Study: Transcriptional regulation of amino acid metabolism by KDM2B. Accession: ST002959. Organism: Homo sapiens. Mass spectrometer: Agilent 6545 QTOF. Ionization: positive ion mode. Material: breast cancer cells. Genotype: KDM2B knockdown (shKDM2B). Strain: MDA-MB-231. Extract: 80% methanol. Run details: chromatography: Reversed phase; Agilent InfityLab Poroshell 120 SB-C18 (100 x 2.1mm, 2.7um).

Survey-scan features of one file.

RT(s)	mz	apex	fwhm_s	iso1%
150	237.086	4.1e5	4	-
150	323.090	2.9e5	4	-
151	113.060	2.0e5	22	-
152	176.037	6.9e5	8	-
152	285.177	6.1e5	5	-
152	180.101	3.9e5	5	-
152	432.238	2.2e5	4	-
152	639.097	2.1e5	5	-
153	311.123	7.2e5	5	18
153	115.075	5.9e5	7	-
153	362.113	4.3e5	5	40
153	430.443	3.8e5	202	-
153	447.201	3.7e5	5	39
153	483.179	2.7e5	4	-
153	255.097	2.1e5	5	-
153	388.176	2.0e5	4	-
153	578.295	1.7e5	4	-
153	249.029	1.6e5	7	-
153	232.026	5.9e5	7	-
153	277.024	2.9e5	8	-
153	216.054	2.4e5	7	-
153	351.176	2.1e5	5	-
153	347.148	2.0e5	5	-
153	234.026	1.9e5	7	-
153	97.065	1.9e5	54	-
153	129.091	1.6e5	6	-
154	220.081	6.4e5	5	-
154	436.433	3.3e5	140	-
154	95.086	1.8e5	17	-
155	90.948	2.8e5	79	-
155	278.124	2.6e5	5	-
155	184.073	2.2e5	30	-
155	177.159	2.0e5	8	-
155	204.086	1.6e5	24	-
156	119.085	4.1e5	95	-
156	173.028	4.0e5	25	-
157	192.086	5.7e5	6	9
157	297.057	3.3e5	6	-
157	362.155	2.5e5	4	-
157	294.057	1.9e5	6	-
157	150.968	1.1e6	119	-
158	464.372	1.7e5	8	28
158	281.079	1.6e5	5	-
158	157.122	1.5e5	67	-
159	455.089	1.7e5	6	-
159	233.149	1.4e6	5	11
159	167.971	4.7e5	99	-
159	223.165	2.1e5	5	-
159	371.604	1.9e5	6	-
159	138.066	1.6e5	3	-
160	178.107	1.1e6	8	-
160	177.956	5.7e5	100	-
160	104.071	3.1e5	24	-
160	314.091	2.9e5	6	-
160	253.118	2.3e5	5	-
160	113.035	2.2e5	6	-
161	339.058	1.9e5	3	-
161	435.208	1.9e5	5	-
161	334.160	1.7e5	5	-
162	294.100	3.8e5	4	-
162	363.121	2.6e5	5	-
162	177.159	2.2e5	8	-
163	232.026	5.3e5	8	-
163	285.177	4.9e5	5	15
163	277.024	4.4e5	8	-
163	364.116	3.4e5	5	-
163	216.054	3.0e5	8	-
163	578.295	2.8e5	4	31
163	578.440	2.7e5	5	-
163	239.102	2.6e5	4	-
163	432.238	2.2e5	5	-
163	448.208	2.1e5	5	-
163	234.026	2.1e5	8	-
163	639.095	1.9e5	6	-
163	160.116	1.7e5	20	-
163	210.196	1.5e5	10	-
164	447.201	4.0e5	5	-
164	483.178	1.7e5	6	-
164	365.120	1.7e5	5	-
164	267.101	1.6e5	5	-
164	347.149	3.1e5	5	-
164	162.112	1.7e5	5	-
164	249.029	1.6e5	8	-
165	362.113	4.3e5	6	-
166	402.093	6.7e5	5	16
166	433.331	2.0e5	368	-
167	254.102	1.7e5	6	-
169	223.979	7.8e5	6	-
169	237.995	1.8e5	6	-
170	107.052	6.7e5	6	-
171	288.064	3.9e5	4	13
171	304.629	1.8e5	5	24
171	124.039	1.8e5	203	-
171	152.969	1.5e5	83	-
172	136.989	3.7e5	10	-
172	84.960	2.6e5	10	-
172	159.969	2.3e5	116	-
173	362.085	6.8e5	4	10
173	193.987	2.9e5	30	-
174	149.961	8.5e5	94	-
